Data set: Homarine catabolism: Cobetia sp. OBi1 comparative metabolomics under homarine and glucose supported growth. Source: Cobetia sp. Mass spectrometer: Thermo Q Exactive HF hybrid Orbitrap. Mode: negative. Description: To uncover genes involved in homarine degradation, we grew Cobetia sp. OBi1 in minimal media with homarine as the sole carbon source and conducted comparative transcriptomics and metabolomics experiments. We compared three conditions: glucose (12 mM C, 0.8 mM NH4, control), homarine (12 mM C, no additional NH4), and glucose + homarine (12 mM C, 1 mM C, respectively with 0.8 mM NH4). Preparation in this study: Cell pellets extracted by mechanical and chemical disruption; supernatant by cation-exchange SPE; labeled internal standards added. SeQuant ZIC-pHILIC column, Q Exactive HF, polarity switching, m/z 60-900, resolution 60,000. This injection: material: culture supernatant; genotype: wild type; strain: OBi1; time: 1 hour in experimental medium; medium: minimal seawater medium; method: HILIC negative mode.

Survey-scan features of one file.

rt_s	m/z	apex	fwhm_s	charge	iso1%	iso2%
819	146.072	1.6e5	18	-	-	-
819	216.089	1.5e5	11	-	-	-
819	164.046	1.5e5	7	-	-	-
819	201.078	1.4e5	7	-	-	-
819	138.030	1.4e5	8	-	-	-
819	210.078	1.3e5	6	-	-	-
819	108.056	1.3e5	16	-	-	-
819	158.047	1.3e5	7	-	-	-
819	146.035	1.2e5	41	-	-	-
819	135.030	1.2e5	24	-	-	-
819	164.082	1.1e5	16	-	-	-
819	191.093	1.1e5	15	-	-	-
819	110.043	1.1e5	10	-	-	-
819	140.046	1.1e5	14	-	-	-
819	188.057	1.1e5	16	-	-	-
819	150.030	1.1e5	14	-	-	-
819	228.089	9.6e4	13	-	-	-
819	171.139	8.9e4	27	-	-	-
820	116.024	1.2e5	19	-	-	-
820	185.999	9.7e4	14	-	-	-
820	76.003	8.6e4	13	-	-	-
820	174.067	6.9e4	7	-	-	-
821	61.027	9.3e4	162	-	-	-
821	136.948	8.0e4	30	-	-	-
821	252.979	8.0e4	8	-	-	-
821	159.011	7.5e4	21	-	-	-
822	196.976	8.0e4	8	-	-	-
822	114.994	3.6e5	16	-	-	-
822	210.972	3.3e5	11	-	-	-
822	227.146	1.0e5	24	-	-	-
822	156.056	8.7e4	11	-	-	-
822	119.061	7.1e4	14	-	-	-
823	184.991	3.7e5	14	-	-	-
823	288.950	2.8e5	13	-	-	-
823	140.966	2.3e5	5	-	-	-
823	210.992	2.2e5	13	-	-	-
823	185.083	1.0e5	23	-	-	-
823	135.035	6.0e4	5	-	-	-
824	141.000	3.1e5	30	-	-	-
824	262.954	1.5e5	13	-	-	-
824	209.976	7.9e4	9	-	-	-
824	287.954	6.5e4	11	-	-	-
825	138.066	2.6e5	15	-	-	-
825	149.046	2.2e5	20	-	-	-
825	184.063	1.5e5	8	-	-	-
825	152.046	1.4e5	11	-	-	-
825	161.083	1.1e5	17	-	-	-
825	100.003	1.0e5	59	-	-	-
825	226.003	1.0e5	13	-	-	-
825	111.936	7.4e4	14	-	-	-
826	165.078	1.1e5	8	-	-	-
827	270.940	8.1e4	13	-	-	-
828	270.926	2.2e5	7	-	-	-
828	190.965	8.4e4	9	-	-	-
828	128.034	7.8e4	5	-	-	-
829	252.915	1.8e5	4	-	-	-
829	238.891	1.2e5	14	-	-	-
829	102.055	8.3e4	13	-	-	-
830	218.905	1.2e5	7	-	-	-
830	218.945	1.2e5	8	-	-	-
830	211.280	9.6e4	20	-	-	-
830	249.970	8.1e4	37	-	-	-
830	134.915	7.0e4	7	-	-	-
831	61.009	9.0e4	36	-	-	-
832	528.952	2.1e5	16	-	-	-
832	206.163	8.3e4	19	-	-	-
833	330.842	1.0e5	17	-	-	-
834	158.016	9.9e4	8	-	-	-
835	214.082	4.9e5	17	-	-	-
835	93.008	1.9e5	25	-	-	-
835	230.013	1.6e5	10	-	-	-
835	314.877	1.5e5	19	-	-	-
835	133.059	1.1e5	22	-	-	-
836	79.956	4.3e5	15	-	-	-
836	409.002	4.0e5	18	-	-	-
836	157.011	1.7e5	52	-	-	-
836	236.884	1.2e5	8	-	-	-
836	212.018	1.0e5	8	-	-	-
837	200.986	5.0e5	5	-	-	-
837	259.840	3.6e5	11	-	-	-
837	196.885	2.2e5	14	-	-	-
837	152.917	1.9e5	15	-	-	-
837	254.895	1.6e5	12	-	-	-
837	96.713	9.0e4	7	-	-	-
837	227.142	1.4e5	20	-	-	-
837	292.895	1.4e5	6	-	-	-
837	185.010	9.2e4	27	-	-	-
837	123.990	7.7e4	15	-	-	-
837	123.019	7.4e4	7	-	-	-
837	123.922	6.1e4	8	-	-	-
838	195.927	4.0e5	13	-	-	-
838	176.916	2.7e5	11	-	-	-
838	117.018	1.5e5	30	-	-	-
838	284.268	1.3e5	24	-	-	-
839	88.003	2.2e5	25	-	-	-
839	85.028	1.4e5	15	-	-	-
839	150.030	8.8e4	11	-	-	-
839	124.012	6.7e4	24	-	-	-
840	138.019	2.4e5	26	-	-	-
840	101.023	1.8e5	26	-	-	-
840	107.037	1.2e5	28	-	-	-
841	136.939	9.9e4	16	-	-	-
841	121.043	9.6e4	39	-	-	-
842	66.009	5.1e5	7	-	-	-
842	118.040	4.8e5	12	-	-	-
842	107.024	4.0e5	8	-	-	-
842	121.040	2.6e5	15	-	-	-
842	65.997	2.6e5	8	-	-	-
842	125.035	2.2e5	12	-	-	-
842	161.046	2.2e5	6	-	-	-
842	160.051	2.1e5	12	-	-	-
842	146.072	1.9e5	18	-	-	-
842	187.062	1.5e5	14	-	-	-
842	89.013	1.5e5	19	-	-	-
842	111.019	1.4e5	11	-	-	-
842	164.046	1.3e5	12	-	-	-
842	225.089	1.3e5	12	-	-	-
842	161.083	1.1e5	12	-	-	-
842	201.078	1.1e5	18	-	-	-
842	135.030	1.1e5	13	-	-	-
842	183.067	1.1e5	12	-	-	-
842	140.046	8.6e4	12	-	-	-
842	138.030	6.8e4	11	-	-	-
843	130.040	4.2e5	15	-	-	-
843	144.056	1.8e5	21	-	-	-
843	218.905	9.7e4	14	-	-	-
843	191.093	9.3e4	13	-	-	-
844	149.046	1.7e5	23	-	-	-
844	110.043	1.1e5	12	-	-	-
844	184.063	1.1e5	12	-	-	-
844	684.972	1.0e5	5	-	-	-
844	108.039	9.8e4	16	-	-	-
844	212.875	9.8e4	38	-	-	-
844	374.900	9.5e4	7	-	-	-
844	164.082	9.5e4	11	-	-	-
844	221.971	9.4e4	15	-	-	-
845	238.891	1.1e5	12	-	-	-
845	218.944	1.1e5	8	-	-	-
845	200.094	9.1e4	10	-	-	-
846	166.965	4.6e5	11	-	-	-
846	270.926	3.3e5	6	-	-	-
846	252.915	2.7e5	5	-	-	-
846	336.859	1.7e5	8	-	-	-
846	144.975	7.1e4	53	-	-	-
847	111.937	8.5e4	10	-	-	-
847	61.027	8.2e4	10	-	-	-
848	194.906	3.0e5	19	-	-	-
848	158.072	6.2e4	12	-	-	-
848	98.035	6.2e4	7	-	-	-
849	272.884	1.2e5	19	-	-	-
849	99.008	6.2e4	18	-	-	-
849	102.019	6.0e4	11	-	-	-
850	158.934	1.9e5	14	-	-	-
850	198.078	1.7e5	32	-	-	-
850	203.093	1.1e5	13	-	-	-
850	237.125	9.0e4	67	-	-	-
850	228.089	7.0e4	27	-	-	-
851	243.993	1.4e5	11	-	-	-
852	223.987	7.3e4	8	-	-	-
852	159.011	6.0e4	8	-	-	-
853	325.185	1.1e5	51	-	-	-
853	192.910	8.0e4	15	-	-	-
853	239.088	6.9e4	16	-	-	-
854	154.947	2.4e5	30	-	-	-
854	235.122	9.0e4	53	-	-	-
855	157.011	1.3e5	27	-	-	-
856	224.906	8.7e4	12	-	-	-
856	201.078	8.5e4	9	-	-	-
856	235.953	6.9e4	16	-	-	-
856	195.906	6.2e4	7	-	-	-
856	127.050	6.6e4	13	-	-	-
858	84.019	9.5e4	15	-	-	-
858	102.055	8.5e4	40	-	-	-
858	76.987	8.5e4	6	-	-	-
859	135.067	6.3e4	7	-	-	-
859	89.013	8.5e4	10	-	-	-
859	293.176	8.2e4	49	-	-	-
859	183.067	7.5e4	8	-	-	-
860	140.046	7.8e4	7	-	-	-
861	136.051	5.1e5	6	-	-	-
861	133.051	3.4e5	5	-	-	-
861	66.009	3.3e5	10	-	-	-
861	65.997	3.0e5	4	-	-	-
861	138.066	2.1e5	5	-	-	-
861	139.051	9.5e4	18	-	-	-
861	108.056	9.0e4	7	-	-	-
861	135.030	8.9e4	8	-	-	-
861	173.957	8.5e4	22	-	-	-
861	76.003	8.5e4	9	-	-	-
861	161.083	7.2e4	7	-	-	-
862	138.940	6.1e4	10	-	-	-
863	227.145	9.4e4	30	-	-	-
863	212.133	8.4e4	7	-	-	-
863	146.024	8.2e4	89	-	-	-
863	107.037	6.5e4	27	-	-	-
867	228.932	7.9e4	57	-	-	-
868	320.896	9.5e4	117	-	-	-
868	136.948	7.6e4	56	-	-	-
868	84.027	6.8e4	7	-	-	-
868	239.088	6.5e4	9	-	-	-
869	147.067	2.3e5	4	-	-	-
869	116.024	1.3e5	6	-	-	-
869	140.046	1.2e5	10	-	-	-
869	108.056	1.1e5	9	-	-	-
869	146.035	8.6e4	12	-	-	-
869	193.073	7.0e4	19	-	-	-
872	139.051	1.1e5	18	-	-	-
872	134.072	1.0e5	7	-	-	-
872	119.024	9.4e4	10	-	-	-
872	138.030	9.0e4	6	-	-	-
872	225.089	7.9e4	13	-	-	-
872	61.036	7.8e4	27	-	-	-
872	115.003	7.6e4	10	-	-	-
872	101.035	6.8e4	43	-	-	-
873	61.017	8.4e4	17	-	-	-
873	206.163	6.9e4	19	-	-	-
873	123.019	6.7e4	9	-	-	-
874	161.083	7.8e4	13	-	-	-
875	71.013	8.0e4	27	-	-	-
876	249.970	6.1e4	13	-	-	-
877	195.992	2.7e5	14	-	-	-
877	223.987	5.9e4	10	-	-	-
879	66.009	4.2e5	5	-	-	-
881	175.024	6.5e4	8	-	-	-
884	135.056	1.6e5	5	-	-	-
884	185.083	1.3e5	17	-	-	-
884	200.094	8.1e4	23	-	-	-
884	120.019	7.8e4	9	-	-	-
884	158.035	6.1e4	10	-	-	-
885	284.268	8.4e4	37	-	-	-
885	172.970	6.1e4	26	-	-	-
886	158.934	7.4e4	9	-	-	-
889	66.009	3.0e5	8	-	-	-
889	258.922	1.8e5	104	-	-	-
889	339.200	6.2e4	28	-	-	-
890	61.115	2.1e5	30	-	-	-
890	159.011	8.9e4	11	-	-	-
891	139.050	1.0e5	21	-	-	-
891	211.280	9.7e4	52	-	-	-
891	94.004	7.9e4	8	-	-	-
891	71.013	7.0e4	26	-	-	-
892	90.009	2.2e5	11	-	-	-
892	149.046	2.2e5	30	-	-	-
892	110.043	8.9e4	51	-	-	-
893	92.049	2.9e5	36	-	-	-
893	191.057	9.6e4	24	-	-	-
893	191.093	8.8e4	29	-	-	-
893	188.057	8.5e4	38	-	-	-
893	243.100	7.2e4	23	-	-	-
893	110.024	5.9e4	7	-	-	-
896	125.035	2.0e5	29	-	-	-
896	178.062	9.7e4	32	-	-	-
896	212.018	7.9e4	11	-	-	-
896	185.010	6.8e4	32	-	-	-
897	135.035	6.0e4	13	-	-	-
899	157.011	1.4e5	51	-	-	-
899	336.899	1.0e5	28	-	-	-
899	249.970	8.4e4	14	-	-	-
899	66.009	3.8e5	4	-	-	-
899	95.024	3.2e5	18	-	-	-
899	186.078	2.5e5	27	-	-	-
899	84.019	1.2e5	20	-	-	-
899	123.019	1.0e5	19	-	-	-
899	108.039	1.0e5	32	-	-	-
899	160.062	9.0e4	32	-	-	-
899	112.039	8.7e4	29	-	-	-
900	159.067	3.6e5	19	-	-	-
900	225.089	1.1e5	28	-	-	-
900	227.147	8.1e4	14	-	-	-
900	174.078	7.9e4	23	-	-	-
900	61.036	6.5e4	8	-	-	-
900	96.984	6.1e4	8	-	-	-
901	177.078	1.9e5	32	-	-	-
901	202.073	1.5e5	23	-	-	-
901	89.013	9.5e4	20	-	-	-
901	205.073	8.7e4	40	-	-	-
901	120.019	8.7e4	14	-	-	-
901	156.056	8.7e4	25	-	-	-
901	358.881	7.5e4	17	-	-	-
901	230.105	7.2e4	26	-	-	-
901	162.078	6.6e4	23	-	-	-
902	172.062	1.7e5	27	-	-	-
902	184.062	1.0e5	45	-	-	-
902	200.094	9.0e4	18	-	-	-
902	198.023	6.5e4	23	-	-	-
904	121.051	5.2e5	12	-	-	-
904	150.067	3.9e5	30	-	-	-
904	69.008	1.7e5	19	-	-	-
904	76.987	1.5e5	4	-	-	-
904	238.095	1.3e5	106	-	-	-
904	137.046	8.7e4	16	-	-	-
904	84.027	8.4e4	9	-	-	-
904	138.030	8.2e4	21	-	-	-
904	119.060	7.7e4	28	-	-	-
904	143.035	6.8e4	5	-	-	-
904	239.088	6.4e4	12	-	-	-
905	99.925	1.0e5	5	-	-	-
906	66.009	3.1e5	13	-	-	-
906	200.986	2.3e5	5	-	-	-
906	133.059	9.7e4	32	-	-	-
906	121.044	7.0e4	12	-	-	-
907	90.009	2.8e5	14	-	-	-
907	161.083	1.3e5	23	-	-	-
907	210.078	1.2e5	28	-	-	-
907	164.046	1.1e5	47	-	-	-
907	158.046	1.0e5	26	-	-	-
907	115.003	9.3e4	36	-	-	-
907	169.051	6.9e4	23	-	-	-
907	239.105	6.4e4	6	-	-	-
908	212.875	8.1e4	32	-	-	-
909	99.008	6.1e4	6	-	-	-
910	187.062	2.3e5	7	-	-	-
910	173.083	1.6e5	13	-	-	-
910	193.073	1.0e5	25	-	-	-
910	164.082	9.3e4	62	-	-	-
910	176.083	8.6e4	8	-	-	-
910	127.050	8.4e4	18	-	-	-
910	204.089	7.3e4	28	-	-	-
910	135.067	6.7e4	32	-	-	-
910	151.051	6.4e4	8	-	-	-
911	105.045	4.9e5	21	-	-	-
911	163.062	4.3e5	32	-	-	-
911	157.051	4.1e5	15	-	-	-
911	147.067	2.5e5	29	-	-	-
911	121.040	1.9e5	21	-	-	-
911	146.072	1.8e5	25	-	-	-
911	198.078	1.8e5	7	-	-	-
911	201.078	1.6e5	12	-	-	-
911	336.899	8.2e4	38	-	-	-
911	110.024	6.5e4	19	-	-	-
912	115.014	8.8e4	19	-	-	-
912	127.014	6.2e4	37	-	-	-
913	276.932	9.3e4	86	-	-	-
914	108.019	2.5e5	5	-	-	-
914	228.089	1.0e5	22	-	-	-
914	223.987	6.3e4	8	-	-	-
914	143.071	6.0e4	42	-	-	-
917	61.998	2.1e5	55	-	-	-
918	228.932	6.4e4	18	-	-	-
919	61.027	9.0e4	43	-	-	-
920	111.936	7.8e4	24	-	-	-
920	71.013	6.0e4	7	-	-	-
922	130.040	4.4e5	4	-	-	-
922	118.040	4.2e5	4	-	-	-
922	175.062	3.7e5	4	-	-	-
922	108.019	3.0e5	4	-	-	-
922	203.093	1.1e5	32	-	-	-
922	225.089	8.8e4	7	-	-	-
922	156.056	7.8e4	28	-	-	-
922	159.030	7.4e4	9	-	-	-
923	61.115	2.3e5	8	-	-	-
923	211.280	9.1e4	6	-	-	-
926	61.017	6.8e4	10	-	-	-
929	249.970	6.4e4	11	-	-	-
930	124.051	3.4e5	6	-	-	-
930	107.024	3.3e5	5	-	-	-
930	160.062	1.5e5	6	-	-	-
930	76.003	1.4e5	4	-	-	-
930	138.030	1.1e5	4	-	-	-
930	92.033	6.0e4	14	-	-	-
931	158.047	6.5e4	8	-	-	-
932	198.954	2.0e5	104	-	-	-
932	157.011	1.4e5	15	-	-	-
933	227.146	9.7e4	18	-	-	-
933	212.018	8.5e4	8	-	-	-
933	107.037	7.4e4	8	-	-	-
933	140.965	6.1e4	11	-	-	-
934	61.027	8.1e4	15	-	-	-
934	172.970	7.8e4	27	-	-	-
934	93.018	6.7e4	42	-	-	-
934	135.067	6.1e4	19	-	-	-
935	185.010	8.5e4	53	-	-	-
935	283.630	7.4e4	108	-	-	-
935	215.083	6.7e4	13	-	-	-
936	87.008	2.2e5	105	-	-	-
936	89.023	1.1e5	21	-	-	-
936	212.875	1.1e5	28	-	-	-
937	107.024	2.2e5	6	-	-	-
937	204.089	8.8e4	22	-	-	-
937	183.067	8.5e4	24	-	-	-
937	137.046	7.5e4	12	-	-	-
937	115.003	6.7e4	14	-	-	-
939	135.035	7.5e4	30	-	-	-
940	122.035	4.5e5	6	-	-	-
940	110.035	3.6e5	8	-	-	-
940	90.009	2.9e5	10	-	-	-
940	76.987	1.1e5	5	-	-	-
940	165.078	1.0e5	9	-	-	-
940	164.046	9.7e4	13	-	-	-
940	178.062	9.0e4	29	-	-	-
940	179.057	8.4e4	14	-	-	-
940	84.027	7.5e4	9	-	-	-
941	206.163	7.6e4	65	-	-	-
942	298.914	1.7e5	62	-	-	-
942	61.009	1.6e5	48	-	-	-
942	61.017	9.0e4	25	-	-	-
942	102.019	7.7e4	35	-	-	-
942	71.013	7.1e4	31	-	-	-
943	61.036	9.7e4	7	-	-	-
943	249.970	7.2e4	24	-	-	-
